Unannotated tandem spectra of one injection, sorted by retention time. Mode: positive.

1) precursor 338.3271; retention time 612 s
97.064 [22] | 111.117 [19] |
121.094 [18] | 123.117 [18] |
125.091 [16] | 125.126 [20] |
128.106 [19] | 132.984 [17] |
135.112 [18] | 136.114 [19] |
139.112 [32] | 149.130 [40] |
153.133 [21] | 156.135 [17] |
170.199 [19] | 182.841 [24] |
184.173 [21] | 193.194 [18] |
195.171 [21] | 196.179 [18] |
205.194 [21] | 219.211 [21] |
220.230 [20] | 226.209 [33] |
237.218 [19] | 237.256 [20] |
251.235 [19] | 254.292 [18] |
255.257 [20] | 270.964 [17] |
295.200 [18] | 303.303 [62] |
304.181 [17] | 312.984 [22] |
321.315 [100] | 323.313 [19]

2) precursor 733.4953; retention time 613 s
99.044 [53] | 119.081 [50] |
135.120 [49] | 141.071 [44] |
157.063 [51] | 191.003 [63] |
203.260 [42] | 214.983 [42] |
239.234 [39] | 259.179 [44] |
263.129 [42] | 305.178 [36] |
313.274 [41] | 333.319 [45] |
345.239 [40] | 403.260 [38] |
404.264 [37] | 404.736 [55] |
429.218 [36] | 462.908 [42] |
494.564 [100] | 506.684 [41] |
507.410 [43] | 522.599 [72] |
523.600 [100] | 524.593 [40] |
554.226 [44] | 573.406 [39] |
606.421 [39] | 613.469 [46] |
691.433 [39] | 714.713 [43] |
723.958 [46] | 729.317 [55] |
731.483 [55] | 731.549 [39]

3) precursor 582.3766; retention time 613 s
133.098 [46] | 143.080 [57] |
158.964 [52] | 199.144 [44] |
215.158 [58] | 217.162 [72] |
233.190 [43] | 251.165 [49] |
281.210 [46] | 285.237 [47] |
301.065 [48] | 305.212 [59] |
306.281 [51] | 308.884 [47] |
314.852 [47] | 334.300 [44] |
339.260 [53] | 343.245 [56] |
401.308 [54] | 444.875 [44] |
455.233 [65] | 461.163 [52] |
464.219 [56] | 515.358 [47] |
516.388 [47] | 536.573 [51] |
548.334 [44] | 551.311 [54] |
563.140 [59] | 567.430 [67] |
578.301 [68] | 579.287 [54] |
579.436 [47] | 579.930 [60] |
580.356 [100] | 580.430 [49]

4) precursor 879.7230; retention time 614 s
132.986 [7] | 166.083 [6] |
211.042 [7] | 214.968 [6] |
223.094 [6] | 223.145 [7] |
226.948 [11] | 250.056 [7] |
259.080 [6] | 299.071 [7] |
328.067 [7] | 355.149 [6] |
451.373 [100] | 452.377 [46] |
453.383 [15] | 476.385 [8] |
494.567 [16] | 521.625 [7] |
522.638 [7] | 539.288 [6] |
574.245 [6] | 583.255 [18] |
585.251 [6] | 596.299 [7] |
638.657 [9] | 791.568 [6] |
808.544 [7] | 809.520 [13] |
809.564 [7] | 814.542 [6] |
816.517 [9] | 829.495 [9] |
831.520 [6] | 875.463 [9] |
876.469 [10] | 877.467 [14]

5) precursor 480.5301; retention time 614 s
158.982 [87] | 226.948 [100] |
228.269 [72] | 391.214 [85] |
413.269 [70] | 463.773 [75] |
478.455 [75]

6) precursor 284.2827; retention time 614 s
52.015 [73] | 63.082 [77] |
95.107 [49] | 158.168 [47] |
207.211 [73] | 210.972 [100] |
236.130 [59] | 251.813 [54] |
264.199 [49] | 266.281 [91] |
267.287 [62] | 280.120 [54]

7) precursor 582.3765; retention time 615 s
109.099 [66] | 119.086 [89] |
173.133 [64] | 177.157 [75] |
210.259 [59] | 219.138 [72] |
226.960 [57] | 233.112 [64] |
235.922 [62] | 238.961 [92] |
252.888 [77] | 278.212 [59] |
282.303 [67] | 296.254 [84] |
307.237 [64] | 313.248 [66] |
377.281 [75] | 379.930 [75] |
443.301 [64] | 447.917 [61] |
476.520 [74] | 487.324 [75] |
501.341 [71] | 509.551 [67] |
559.812 [74] | 561.352 [57] |
563.297 [75] | 564.465 [64] |
566.532 [71] | 573.397 [100] |
575.768 [87] | 579.360 [59] |
579.619 [56] | 579.911 [64] |
580.424 [61]

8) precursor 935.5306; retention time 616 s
158.960 [27] | 226.083 [35] |
226.951 [43] | 242.986 [31] |
305.181 [28] | 320.867 [26] |
336.123 [26] | 345.035 [33] |
348.115 [25] | 350.097 [26] |
370.340 [25] | 389.863 [32] |
422.389 [29] | 427.422 [29] |
431.915 [26] | 436.297 [27] |
467.364 [27] | 495.285 [35] |
495.576 [29] | 519.283 [28] |
522.600 [39] | 560.438 [26] |
634.862 [31] | 657.341 [100] |
658.348 [39] | 659.341 [41] |
681.339 [35] | 732.519 [26] |
750.473 [30] | 767.532 [26] |
791.519 [34] | 802.251 [26] |
852.313 [26] | 932.672 [29] |
933.557 [27] | 933.684 [28]

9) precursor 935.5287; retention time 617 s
136.052 [29] | 166.132 [30] |
214.995 [38] | 216.966 [30] |
226.953 [57] | 227.954 [30] |
239.241 [35] | 281.021 [36] |
319.261 [35] | 345.025 [31] |
347.097 [47] | 350.149 [34] |
362.925 [35] | 455.302 [32] |
456.760 [31] | 495.566 [29] |
508.605 [31] | 511.130 [29] |
519.296 [30] | 520.318 [41] |
522.595 [29] | 566.891 [29] |
586.867 [50] | 634.862 [38] |
657.340 [100] | 658.351 [95] |
682.341 [29] | 695.113 [33] |
737.154 [34] | 803.504 [33] |
812.356 [35] | 865.050 [32] |
865.620 [31] | 869.428 [37] |
932.432 [30] | 932.681 [45]

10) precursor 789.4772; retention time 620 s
121.099 [7] | 175.107 [7] |
185.035 [7] | 226.947 [11] |
227.948 [7] | 239.235 [7] |
315.192 [21] | 316.202 [15] |
362.925 [14] | 366.017 [7] |
409.209 [7] | 412.217 [7] |
430.905 [10] | 459.251 [7] |
475.320 [8] | 479.008 [8] |
494.572 [9] | 497.304 [100] |
498.314 [28] | 499.310 [7] |
522.598 [11] | 533.273 [37] |
535.285 [22] | 555.324 [7] |
588.473 [9] | 591.455 [7] |
591.508 [7] | 605.501 [7] |
627.419 [7] | 627.464 [9] |
718.283 [9] | 756.515 [8] |
784.520 [9] | 785.527 [11] |
786.048 [14] | 786.545 [17]

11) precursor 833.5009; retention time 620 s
109.107 [37] | 146.052 [35] |
158.962 [52] | 224.195 [37] |
226.952 [78] | 228.128 [36] |
238.118 [40] | 239.244 [58] |
243.082 [55] | 275.195 [60] |
313.273 [62] | 319.239 [35] |
332.186 [34] | 349.233 [38] |
362.934 [45] | 392.318 [33] |
398.129 [33] | 430.930 [31] |
494.564 [64] | 497.307 [100] |
498.294 [42] | 498.323 [45] |
522.590 [89] | 525.341 [35] |
549.888 [41] | 551.275 [41] |
566.918 [33] | 572.302 [33] |
587.461 [49] | 663.731 [35] |
671.485 [37] | 767.544 [58] |
768.610 [36] | 789.524 [31] |
830.512 [37] | 831.516 [64]

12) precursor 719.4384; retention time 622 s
105.073 [15] | 158.965 [17] |
159.125 [17] | 174.960 [15] |
175.954 [13] | 179.176 [13] |
183.167 [14] | 184.181 [16] |
203.060 [24] | 226.948 [22] |
241.060 [13] | 257.206 [29] |
261.217 [15] | 285.206 [13] |
332.890 [16] | 390.239 [13] |
401.939 [14] | 419.270 [13] |
430.910 [26] | 438.149 [13] |
441.247 [100] | 442.249 [42] |
444.269 [14] | 447.909 [14] |
497.357 [15] | 519.292 [83] |
519.374 [15] | 520.290 [18] |
527.483 [13] | 533.349 [13] |
612.632 [13] | 643.366 [13] |
649.437 [13] | 662.358 [14] |
716.704 [77] | 717.713 [53]

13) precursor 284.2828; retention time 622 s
145.145 [61] | 147.809 [54] |
161.102 [66] | 199.914 [67] |
224.240 [60] | 228.877 [60] |
259.189 [52] | 266.286 [100] |
268.297 [60]

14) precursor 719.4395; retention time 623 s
109.112 [8] | 158.964 [12] |
183.173 [9] | 184.181 [8] |
185.043 [8] | 226.955 [7] |
243.080 [10] | 244.213 [8] |
257.207 [21] | 261.226 [12] |
306.895 [8] | 333.239 [8] |
360.204 [8] | 401.250 [7] |
419.259 [22] | 420.275 [9] |
430.912 [13] | 441.246 [100] |
442.248 [34] | 493.835 [8] |
495.571 [10] | 505.329 [8] |
519.294 [68] | 520.297 [32] |
521.306 [8] | 557.411 [8] |
629.415 [8] | 686.123 [8] |
695.806 [8] | 701.381 [8] |
716.355 [9] | 716.606 [9] |
716.705 [83] | 716.791 [13] |
717.578 [11] | 717.712 [42]

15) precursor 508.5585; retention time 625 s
136.109 [65] | 146.902 [44] |
190.904 [44] | 213.067 [45] |
226.948 [100] | 270.315 [41] |
284.290 [51] | 284.326 [62] |
305.919 [52] | 306.894 [67] |
307.976 [47] | 337.338 [47] |
361.806 [61] | 365.225 [41] |
374.885 [41] | 375.246 [47] |
395.806 [44] | 398.232 [47] |
406.797 [41] | 408.420 [47] |
430.691 [51] | 437.141 [51] |
442.915 [43] | 444.306 [55] |
454.041 [45] | 466.709 [59] |
467.165 [48] | 469.055 [64] |
488.269 [54] | 492.559 [43] |
505.335 [59] | 505.480 [49] |
506.577 [95] | 506.716 [56]

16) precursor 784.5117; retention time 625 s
158.961 [98] | 205.082 [56] |
226.954 [100] | 231.147 [67] |
235.127 [45] | 242.192 [50] |
260.235 [53] | 306.903 [48] |
313.278 [97] | 315.195 [65] |
373.110 [45] | 443.828 [47] |
457.299 [47] | 494.555 [48] |
522.573 [49] | 525.329 [45] |
526.353 [47] | 533.275 [60] |
535.439 [57] | 604.457 [52] |
605.500 [49] | 608.510 [77] |
627.443 [83] | 644.931 [56] |
646.837 [66] | 648.823 [64] |
651.861 [78] | 655.404 [61] |
681.391 [50] | 719.470 [94] |
721.481 [47] | 765.401 [58] |
775.383 [62] | 781.559 [55] |
782.522 [64] | 782.798 [47]

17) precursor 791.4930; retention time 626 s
124.089 [6] | 140.956 [6] |
158.964 [7] | 159.118 [7] |
185.043 [6] | 186.047 [6] |
226.949 [9] | 226.975 [8] |
308.091 [6] | 336.929 [6] |
362.943 [6] | 420.882 [6] |
447.900 [7] | 449.047 [6] |
494.567 [10] | 497.307 [48] |
498.311 [10] | 498.898 [7] |
499.316 [6] | 522.595 [11] |
523.616 [9] | 533.273 [15] |
535.289 [9] | 536.301 [7] |
552.307 [6] | 561.734 [6] |
652.723 [7] | 669.217 [6] |
692.486 [6] | 720.470 [6] |
738.569 [6] | 747.493 [8] |
787.444 [6] | 787.489 [6] |
788.606 [6] | 789.511 [100]

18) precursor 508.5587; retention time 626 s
158.965 [38] | 164.107 [48] |
184.892 [38] | 200.100 [53] |
226.954 [32] | 252.878 [41] |
255.295 [48] | 256.291 [42] |
306.893 [100] | 330.089 [59] |
362.921 [42] | 371.157 [51] |
372.169 [40] | 390.208 [48] |
414.824 [40] | 422.307 [44] |
447.686 [43] | 467.161 [44] |
500.023 [40] | 505.345 [55] |
506.376 [95] | 506.564 [29]

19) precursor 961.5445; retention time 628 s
142.938 [20] | 145.047 [18] |
149.130 [19] | 172.121 [20] |
226.957 [50] | 243.206 [22] |
245.060 [20] | 249.142 [20] |
315.273 [19] | 329.035 [18] |
357.204 [22] | 363.046 [19] |
420.788 [21] | 494.569 [25] |
520.327 [19] | 521.307 [19] |
529.281 [19] | 556.859 [20] |
566.888 [25] | 570.875 [19] |
587.257 [21] | 600.390 [21] |
681.347 [43] | 682.347 [32] |
683.361 [100] | 683.456 [21] |
684.364 [39] | 791.521 [31] |
822.535 [25] | 838.456 [20] |
894.468 [22] | 915.472 [21] |
917.453 [32] | 918.457 [31] |
957.667 [19] | 958.664 [33]

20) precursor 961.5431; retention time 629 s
127.036 [33] | 147.113 [25] |
158.962 [25] | 226.952 [100] |
232.908 [27] | 321.862 [32] |
336.240 [26] | 337.280 [27] |
339.193 [57] | 345.022 [30] |
347.221 [29] | 393.217 [29] |
401.034 [30] | 424.472 [27] |
491.516 [27] | 494.565 [73] |
495.567 [25] | 497.322 [34] |
501.328 [27] | 510.293 [26] |
523.603 [73] | 592.817 [30] |
619.192 [27] | 681.341 [97] |
682.343 [29] | 683.362 [53] |
684.366 [55] | 793.545 [32] |
799.542 [44] | 800.535 [54] |
859.493 [32] | 884.408 [29] |
915.444 [36] | 917.454 [43] |
941.007 [35] | 959.603 [55]

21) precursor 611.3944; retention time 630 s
130.876 [24] | 158.965 [24] |
180.144 [28] | 184.887 [22] |
189.160 [20] | 200.957 [27] |
226.946 [19] | 241.905 [19] |
243.955 [24] | 263.239 [27] |
286.256 [32] | 309.168 [31] |
313.265 [23] | 340.967 [26] |
426.831 [28] | 428.184 [20] |
459.362 [27] | 472.926 [23] |
473.320 [21] | 474.113 [21] |
485.377 [34] | 496.333 [21] |
496.404 [25] | 500.758 [28] |
501.765 [23] | 523.332 [33] |
525.278 [19] | 576.370 [28] |
576.872 [27] | 577.389 [21] |
589.376 [23] | 590.503 [24] |
592.642 [25] | 596.447 [21] |
609.353 [19] | 609.532 [100]

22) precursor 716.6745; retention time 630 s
129.050 [64] | 158.960 [73] |
183.175 [56] | 203.047 [69] |
223.142 [76] | 226.954 [57] |
226.988 [59] | 228.179 [86] |
258.985 [61] | 262.255 [59] |
275.163 [57] | 307.236 [63] |
315.934 [60] | 333.207 [63] |
408.244 [63] | 442.869 [54] |
446.908 [70] | 447.905 [100] |
467.368 [54] | 469.275 [81] |
469.401 [56] | 491.276 [61] |
492.277 [67] | 506.376 [60] |
515.865 [63] | 523.587 [60] |
529.455 [59] | 551.354 [53] |
554.476 [63] | 566.874 [54] |
645.492 [69] | 663.485 [59] |
679.430 [64] | 713.428 [60] |
714.674 [97] | 714.809 [67]

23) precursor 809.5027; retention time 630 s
185.042 [12] | 243.082 [10] |
301.088 [27] | 314.281 [11] |
371.167 [17] | 373.112 [28] |
385.181 [28] | 425.214 [12] |
429.174 [12] | 471.224 [14] |
485.243 [13] | 497.308 [61] |
498.312 [24] | 535.293 [10] |
569.331 [37] | 570.334 [19] |
571.319 [11] | 584.351 [13] |
625.391 [14] | 639.403 [15] |
640.410 [23] | 655.395 [15] |
669.415 [17] | 672.404 [18] |
679.433 [29] | 680.443 [21] |
681.432 [15] | 693.462 [10] |
721.450 [100] | 722.450 [52] |
723.460 [14] | 745.487 [18] |
791.523 [31] | 792.536 [31] |
793.537 [11] | 807.522 [89]

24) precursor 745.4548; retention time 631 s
111.112 [18] | 143.090 [19] |
149.099 [19] | 185.041 [18] |
210.193 [17] | 226.949 [33] |
240.915 [20] | 243.084 [20] |
275.209 [18] | 286.242 [20] |
313.269 [21] | 323.199 [17] |
337.271 [18] | 338.297 [17] |
353.278 [20] | 369.816 [18] |
379.011 [18] | 467.265 [100] |
468.262 [23] | 469.261 [35] |
469.924 [17] | 473.372 [18] |
494.575 [40] | 496.594 [19] |
510.599 [18] | 519.290 [70] |
522.608 [17] | 564.502 [23] |
585.537 [20] | 632.845 [20] |
703.559 [18] | 709.378 [33] |
709.433 [23] | 742.562 [22] |
742.723 [31] | 743.726 [20]

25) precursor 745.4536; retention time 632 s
127.037 [19] | 149.138 [20] |
154.097 [19] | 158.962 [16] |
185.041 [16] | 200.117 [16] |
202.855 [20] | 209.184 [18] |
226.951 [40] | 257.236 [19] |
283.223 [32] | 285.237 [18] |
313.273 [16] | 335.263 [23] |
349.078 [21] | 396.286 [17] |
410.330 [21] | 467.264 [100] |
468.263 [72] | 494.560 [66] |
507.394 [17] | 509.314 [17] |
519.292 [50] | 520.295 [44] |
522.759 [19] | 523.611 [16] |
546.711 [18] | 549.133 [16] |
565.345 [18] | 579.026 [17] |
608.881 [18] | 709.368 [16] |
741.576 [19] | 742.726 [32] |
743.588 [24] | 743.729 [22]

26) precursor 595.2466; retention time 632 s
107.049 [7] | 107.082 [7] |
164.919 [6] | 252.879 [11] |
288.932 [6] | 295.943 [6] |
320.873 [7] | 336.211 [7] |
392.831 [8] | 430.911 [8] |
431.928 [8] | 433.248 [6] |
435.250 [6] | 447.218 [12] |
448.280 [6] | 456.842 [11] |
462.244 [15] | 494.601 [11] |
503.354 [7] | 506.224 [8] |
507.269 [10] | 508.291 [7] |
511.292 [10] | 517.272 [7] |
526.305 [7] | 534.264 [13] |
535.267 [100] | 536.270 [35] |
537.286 [6] | 538.275 [7] |
547.241 [6] | 548.284 [7] |
557.329 [7] | 591.369 [7] |
591.447 [8] | 592.836 [7]

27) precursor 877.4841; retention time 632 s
184.027 [17] | 185.045 [18] |
216.978 [18] | 226.953 [30] |
253.097 [16] | 259.077 [18] |
312.354 [16] | 337.182 [20] |
339.191 [20] | 373.098 [16] |
414.269 [18] | 467.250 [19] |
497.305 [25] | 522.590 [25] |
537.298 [24] | 553.297 [44] |
573.264 [20] | 576.279 [16] |
584.249 [32] | 596.194 [18] |
613.472 [26] | 614.484 [49] |
680.442 [18] | 721.441 [28] |
732.434 [21] | 745.482 [40] |
807.523 [27] | 809.546 [53] |
810.544 [44] | 829.512 [22] |
831.519 [100] | 839.498 [18] |
840.487 [22] | 873.406 [17] |
873.553 [29] | 875.477 [22]

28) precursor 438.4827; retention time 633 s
121.040 [89] | 165.014 [53] |
175.068 [67] | 185.893 [49] |
215.253 [58] | 240.264 [49] |
270.041 [70] | 276.132 [48] |
277.804 [52] | 301.160 [55] |
309.218 [58] | 322.159 [52] |
371.161 [100] | 371.698 [62] |
371.951 [48] | 372.160 [44] |
394.236 [44] | 395.332 [68] |
399.196 [56] | 400.736 [85] |
403.242 [59] | 405.727 [52] |
406.718 [86] | 418.322 [59] |
432.065 [66] | 434.804 [51] |
436.205 [78] | 436.282 [55] |
436.382 [53]

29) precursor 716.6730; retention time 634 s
120.990 [36] | 164.919 [54] |
219.165 [40] | 226.953 [100] |
243.934 [44] | 257.211 [51] |
265.255 [41] | 308.914 [56] |
315.196 [45] | 324.869 [41] |
362.929 [36] | 375.302 [50] |
390.260 [41] | 400.394 [38] |
420.087 [37] | 441.276 [41] |
442.879 [41] | 446.878 [73] |
447.908 [46] | 466.540 [41] |
470.304 [36] | 494.564 [52] |
515.889 [34] | 517.422 [33] |
517.481 [35] | 522.646 [41] |
535.269 [36] | 574.520 [41] |
578.849 [38] | 583.782 [44] |
696.531 [34] | 697.609 [35] |
714.420 [40] | 714.521 [35] |
714.701 [62] | 714.762 [35]

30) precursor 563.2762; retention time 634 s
158.967 [75] | 189.092 [29] |
220.933 [33] | 226.954 [78] |
283.231 [34] | 285.251 [31] |
286.260 [36] | 294.945 [42] |
297.342 [29] | 302.165 [35] |
335.267 [32] | 362.930 [46] |
430.913 [86] | 431.920 [36] |
433.211 [29] | 435.223 [30] |
436.253 [36] | 447.215 [53] |
461.244 [41] | 462.233 [39] |
507.220 [34] | 508.278 [46] |
523.290 [51] | 524.290 [38] |
532.276 [29] | 534.267 [44] |
535.264 [100] | 535.277 [61] |
536.307 [48] | 543.438 [47] |
544.457 [31] | 560.380 [44] |
560.476 [32] | 560.553 [46] |
561.396 [42] | 561.468 [66]

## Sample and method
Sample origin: Cyanobacteria
Acquired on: maXis
Preparation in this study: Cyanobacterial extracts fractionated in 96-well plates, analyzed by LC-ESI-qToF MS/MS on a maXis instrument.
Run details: method: LC-ESI-qToF MS/MS, maXis
Title: Cyanobacteria
